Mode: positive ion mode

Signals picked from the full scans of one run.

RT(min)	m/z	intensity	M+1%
4.83	758.029	1.9e1	-
4.84	823.210	5.7e1	-
4.84	827.677	4.9e1	-
4.84	757.203	3.4e1	-
4.84	1657.384	2.1e1	-
4.84	758.194	1.6e1	-
4.84	112.016	1.3e1	-
4.84	175.144	1.3e1	-
4.85	854.128	7.0e1	-
4.85	833.208	5.2e1	-
4.85	1655.364	4.6e1	-
4.85	815.199	4.4e1	41
4.85	678.094	3.5e1	-
4.85	209.154	2.3e1	-
4.85	830.161	1.6e1	-
4.85	744.793	1.5e1	-
4.85	1601.444	6.4e1	-
4.85	833.228	4.7e1	-
4.85	195.073	2.9e1	-
4.85	1104.190	1.5e1	-
4.86	813.165	4.2e1	-
4.86	812.676	3.9e1	-
4.86	783.174	1.5e1	-
4.87	797.681	3.3e1	-
4.87	819.208	1.4e1	-
4.88	770.195	6.8e1	-
4.88	797.661	4.0e1	79
4.88	649.078	3.2e1	-
4.88	809.186	2.1e1	-
4.88	341.142	1.5e1	-
4.89	413.066	3.6e1	-
4.89	827.138	2.7e1	-
4.89	1597.351	2.1e1	-
4.90	317.069	2.3e1	-
4.90	851.250	2.6e1	-
4.91	509.136	6.2e1	-
4.91	641.187	3.2e1	-
4.91	110.018	1.6e1	-
4.92	565.162	2.1e1	-
4.93	706.304	2.5e1	-
4.94	128.953	4.4e1	-
4.96	580.169	6.9e1	-
4.96	355.120	5.6e1	27
4.96	845.177	3.2e1	-
4.96	112.016	2.1e1	-
4.97	182.191	6.0e1	-
4.97	111.982	1.7e1	-
4.99	578.155	3.2e1	-
5.00	115.965	1.7e1	-
5.01	624.289	4.7e1	-
5.01	189.094	4.7e1	-
5.01	438.102	2.9e1	-
5.02	594.273	6.2e1	-
5.02	569.320	5.9e1	68
5.02	510.233	5.7e1	-
5.02	209.157	5.4e1	-
5.02	112.016	2.1e1	-
5.03	186.959	3.1e1	-
5.03	738.135	2.8e1	-
5.04	565.152	5.7e1	-
5.04	540.252	3.7e1	-
5.05	701.182	5.9e1	-
5.06	590.182	1.4e1	-
5.07	102.093	2.2e1	-
5.08	579.166	6.1e1	-
5.10	509.129	5.0e1	-
5.10	347.076	3.9e1	-
5.11	447.181	3.1e1	-
5.11	127.036	1.7e1	-
5.12	594.269	2.9e1	-
5.12	351.066	1.7e1	-
5.12	533.174	1.9e1	-
5.13	209.157	4.3e1	-
5.13	371.202	2.4e1	-
5.13	137.094	1.7e1	-
5.14	133.101	7.0e1	-
5.14	424.120	3.5e1	-
5.15	393.199	4.5e1	-
5.15	154.998	2.6e1	-
5.15	112.013	1.8e1	-
5.16	182.985	1.3e1	-
5.17	655.187	4.6e1	-
5.18	128.952	4.2e1	-
5.18	186.957	3.3e1	-
5.18	336.187	2.6e1	-
5.19	112.016	2.3e1	-
5.19	102.093	2.1e1	-
5.19	565.143	2.0e1	-
5.19	520.206	1.8e1	-
5.20	297.227	2.7e1	-
5.20	271.062	2.6e1	-
5.21	111.985	1.5e1	-
5.21	333.132	1.4e1	-
5.22	186.956	3.1e1	-
5.23	761.263	3.0e1	-
5.23	220.170	4.2e1	-
5.23	105.035	3.3e1	-
5.23	123.043	2.3e1	-
5.23	351.073	1.6e1	-
5.23	115.966	1.6e1	-
5.24	401.158	3.4e1	-
5.25	155.001	1.7e1	-
5.26	114.971	1.3e1	-
5.27	713.230	1.6e1	-
5.27	579.185	1.5e1	-
5.28	526.126	1.9e1	-
5.29	592.053	5.4e1	-
5.29	1241.383	2.1e1	-
5.29	1018.237	1.7e1	-
5.29	1531.331	6.9e1	-
5.29	522.247	5.2e1	-
5.29	1530.300	4.8e1	-
5.29	1007.247	2.2e1	-
5.29	1036.174	1.3e1	-
5.30	525.123	5.3e1	-
5.30	987.851	1.8e1	-
5.30	717.203	1.6e1	-
5.31	520.238	2.2e1	-
5.31	999.264	1.6e1	65
5.32	1008.169	3.8e1	-
5.33	925.236	1.7e1	-
5.34	801.230	2.5e1	-
5.34	846.210	6.4e1	-
5.34	351.073	3.5e1	-
5.34	133.101	2.0e1	-
5.35	191.145	3.3e1	-
5.35	102.094	2.0e1	-
5.36	128.951	5.3e1	-
5.37	100.507	1.2e1	-
5.39	835.265	4.9e1	42
5.39	186.957	3.5e1	-
5.39	145.931	1.3e1	-
5.40	801.242	1.7e1	-
5.40	868.272	1.7e1	-
5.41	521.243	3.0e1	-
5.44	130.968	5.1e1	-
5.45	641.188	3.1e1	-
5.45	182.989	1.9e1	-
5.45	685.202	3.5e1	-
5.45	201.008	1.7e1	-
5.47	110.020	1.8e1	-
5.48	154.999	2.4e1	-
5.49	392.261	2.4e1	-
5.49	746.196	2.4e1	-
5.50	744.202	6.3e1	-
5.51	773.221	3.6e1	-
5.51	745.204	6.0e1	-
5.51	447.227	3.6e1	-
5.52	680.198	3.8e1	-
5.52	759.211	3.3e1	-
5.52	111.984	2.2e1	-
5.53	516.166	5.2e1	-
5.53	653.181	2.1e1	-
5.53	711.196	1.9e1	-
5.53	649.270	1.5e1	-
5.54	754.257	5.8e1	-
5.54	649.283	1.3e1	-
5.56	285.172	5.6e1	-
5.56	835.264	4.5e1	-
5.56	509.134	2.0e1	-
5.56	609.272	1.9e1	-
5.57	595.307	4.3e1	-
5.58	110.017	1.8e1	-
5.58	201.009	1.4e1	-
5.59	112.963	1.5e1	-
5.61	154.996	2.7e1	-
5.62	182.983	1.5e1	-
5.64	721.221	2.4e1	-
5.64	563.283	2.1e1	-
5.64	115.965	1.4e1	-
5.65	100.509	1.5e1	-
5.66	128.952	5.4e1	-
5.67	319.081	7.1e1	-
5.69	671.194	2.1e1	-
5.70	515.254	3.4e1	-
5.71	711.191	2.5e1	-
5.72	186.956	3.5e1	-
5.72	102.092	2.6e1	-
5.73	579.131	6.7e1	-
5.73	743.152	2.0e1	-
5.74	141.958	7.1e1	-
5.74	285.168	2.2e1	-
5.74	581.133	1.4e1	-
5.78	1310.131	2.4e1	-
5.80	580.137	2.7e1	-
5.80	158.004	1.3e1	-
5.82	112.016	2.6e1	-
5.82	182.981	1.6e1	-
5.83	219.103	3.8e1	-
5.84	110.017	1.8e1	-
5.85	210.023	3.5e1	-
5.87	775.199	2.2e1	-
5.89	171.150	1.3e1	-
5.89	139.041	6.0e1	-
5.89	237.957	5.8e1	-
5.89	121.028	3.5e1	-
5.90	329.986	6.4e1	-
5.90	139.037	5.0e1	-
5.90	130.966	4.9e1	-
5.90	831.229	2.5e1	-
5.91	771.221	1.5e1	-
5.92	358.142	3.0e1	-
5.92	278.992	1.5e1	-
5.93	1279.152	3.3e1	-
5.93	689.200	3.3e1	-
5.94	112.018	2.8e1	-
5.95	687.193	6.2e1	-
5.95	158.000	1.3e1	-
5.96	130.970	6.0e1	-
5.96	128.954	5.1e1	-
6.00	211.135	6.0e1	-
6.00	186.956	3.5e1	-
6.00	111.986	2.4e1	-
6.00	518.155	1.3e1	-
6.01	155.003	2.5e1	-
6.04	469.113	3.6e1	-
6.05	700.191	5.7e1	-
6.05	102.092	2.3e1	-
6.05	807.338	1.7e1	-
6.08	186.960	4.4e1	-
6.11	629.138	4.9e1	39
6.11	527.155	2.4e1	-
6.12	817.244	2.7e1	-
6.13	111.519	1.7e1	-
6.13	145.935	1.5e1	-
6.13	169.977	1.5e1	-
6.14	211.136	2.6e1	-
6.14	154.993	1.9e1	-
6.16	100.509	1.7e1	-
6.16	669.188	1.5e1	-
6.19	478.149	2.7e1	-
6.19	110.020	2.1e1	-
6.20	823.339	6.7e1	52
6.22	115.965	2.1e1	-
6.22	477.132	1.5e1	-
6.23	130.965	4.6e1	-
6.23	158.003	1.6e1	-
6.24	115.075	4.2e1	-
6.24	316.162	3.2e1	-
6.24	112.018	2.6e1	-
6.25	159.966	1.3e1	-
6.26	255.023	2.1e1	-
6.27	186.959	4.7e1	-
6.27	689.206	4.6e1	53
6.27	112.014	2.8e1	-
6.27	102.094	2.0e1	-
6.29	288.059	1.4e1	-
6.30	482.305	1.7e1	-
6.31	179.141	2.2e1	-
6.33	613.169	1.5e1	-
6.33	114.974	1.3e1	-
6.33	112.961	1.2e1	-
6.33	447.218	2.9e1	-
6.33	257.232	1.6e1	-
6.33	515.158	1.3e1	-
6.34	442.268	5.2e1	47
6.35	457.110	2.5e1	-
6.36	295.106	2.1e1	-
6.38	182.984	1.8e1	-
6.39	281.225	2.2e1	-
6.39	201.006	1.8e1	-
6.40	547.288	4.1e1	-
6.40	255.213	2.9e1	-
6.41	159.965	1.4e1	-
6.42	195.141	3.0e1	-
6.42	177.127	1.5e1	-
6.43	284.077	1.6e1	-
6.44	729.196	4.7e1	-
6.45	156.966	1.5e1	-
6.45	143.960	1.3e1	-
6.46	419.108	3.7e1	-
6.48	100.509	2.0e1	-
6.48	159.965	1.3e1	-
6.50	139.978	2.3e1	-
6.52	111.982	2.0e1	-
6.53	201.010	1.6e1	-
6.53	112.957	1.5e1	-
6.54	126.961	1.2e1	-
6.55	699.202	3.0e1	-
6.55	182.982	2.5e1	-
6.55	145.931	1.6e1	-
6.56	128.953	5.5e1	-
6.57	171.995	1.7e1	-
6.60	549.309	4.3e1	-
6.60	801.296	1.8e1	-
6.60	186.956	4.6e1	-
6.61	110.018	2.2e1	-
6.62	301.250	1.4e1	-
6.63	550.305	1.6e1	-
6.66	102.093	2.3e1	-
6.67	115.967	1.9e1	-
6.67	143.960	1.5e1	-
6.68	128.952	5.1e1	-
6.69	111.982	2.2e1	-
6.71	145.939	1.5e1	-
6.71	100.507	1.8e1	-
6.71	159.972	1.3e1	-
6.73	110.017	2.7e1	-
6.75	128.955	5.8e1	-
6.76	111.982	2.4e1	-
6.77	110.020	2.4e1	-
6.77	267.162	2.2e1	-
6.77	182.981	1.9e1	-
6.79	356.093	1.9e1	-
6.82	159.968	1.4e1	-
6.83	143.963	1.5e1	-
6.83	139.964	1.3e1	-
6.87	186.959	4.8e1	-
6.87	155.000	2.9e1	-
6.88	143.958	1.4e1	-
6.88	156.968	1.3e1	-
6.91	115.964	1.9e1	-
6.91	102.089	1.8e1	-
6.91	158.000	1.4e1	-
6.94	158.004	1.5e1	-
6.95	600.309	1.9e1	-
6.95	415.163	1.5e1	-
6.95	139.986	1.4e1	-
6.97	599.313	4.4e1	-
6.98	115.968	2.3e1	-
6.98	112.966	1.5e1	-
7.02	159.968	1.6e1	-
7.03	100.509	2.0e1	-
7.04	171.991	1.4e1	-
7.04	154.991	2.5e1	-
7.04	426.031	1.4e1	-
7.05	430.009	2.6e1	-
7.06	182.985	2.4e1	-
7.08	102.092	2.6e1	-
7.08	110.019	2.5e1	-
7.08	158.006	1.5e1	-
7.10	301.074	7.0e1	-
7.11	529.160	2.1e1	-
7.11	381.167	1.4e1	-
7.12	267.067	5.4e1	-
7.12	712.213	5.1e1	-
7.12	235.168	4.9e1	-
7.12	133.101	3.8e1	-
7.12	764.274	2.1e1	-
7.13	213.153	5.5e1	-
7.13	177.128	5.2e1	-
7.13	346.259	5.1e1	-
7.13	681.423	4.8e1	38
7.13	1092.494	4.1e1	-
7.13	692.358	3.8e1	-
7.13	133.104	3.4e1	-
7.13	594.291	3.2e1	-
7.13	1091.524	2.9e1	-
7.13	506.363	2.8e1	-
7.14	307.089	6.4e1	-
7.14	708.369	5.9e1	-
7.14	159.118	5.7e1	-
7.14	257.192	5.2e1	-
7.14	311.223	5.0e1	-
7.14	387.150	4.3e1	-
7.14	1092.516	3.4e1	-
7.14	604.420	1.9e1	-
7.15	365.140	7.2e1	-
7.15	196.143	3.6e1	-
7.15	603.435	3.1e1	-
7.15	718.369	1.3e1	-
7.15	386.161	2.1e1	-
7.15	1095.502	2.0e1	-
7.16	360.278	5.4e1	-
7.16	487.341	3.2e1	-
7.17	374.292	4.3e1	-
7.17	557.165	3.2e1	-
7.17	382.157	2.5e1	-
7.18	113.967	5.5e1	17
7.18	167.143	2.4e1	-
7.18	258.193	1.5e1	-
7.20	365.143	5.8e1	-
7.20	307.083	5.2e1	-
7.20	295.229	1.4e1	-
7.25	186.959	4.8e1	-
7.26	111.980	2.3e1	-
7.26	143.965	1.6e1	-
7.27	154.998	3.2e1	-
7.27	171.991	1.3e1	-
7.27	241.890	1.3e1	-
7.28	528.158	4.9e1	-
7.31	182.983	3.2e1	-
7.34	159.969	1.3e1	-
7.36	111.519	1.4e1	-
7.37	158.009	1.3e1	-
7.39	111.982	3.0e1	-
7.39	226.185	1.4e1	-
7.40	171.991	1.8e1	-
7.42	241.886	1.7e1	-
7.42	127.042	1.7e1	-
7.43	154.997	3.0e1	-
7.43	114.968	1.3e1	-
7.43	158.002	1.3e1	-
7.45	145.929	2.1e1	-
7.48	269.174	1.3e1	-
7.48	238.065	5.6e1	-
7.48	115.970	2.1e1	-
7.48	251.126	2.1e1	-
7.49	510.190	5.5e1	-
7.49	123.119	2.4e1	-
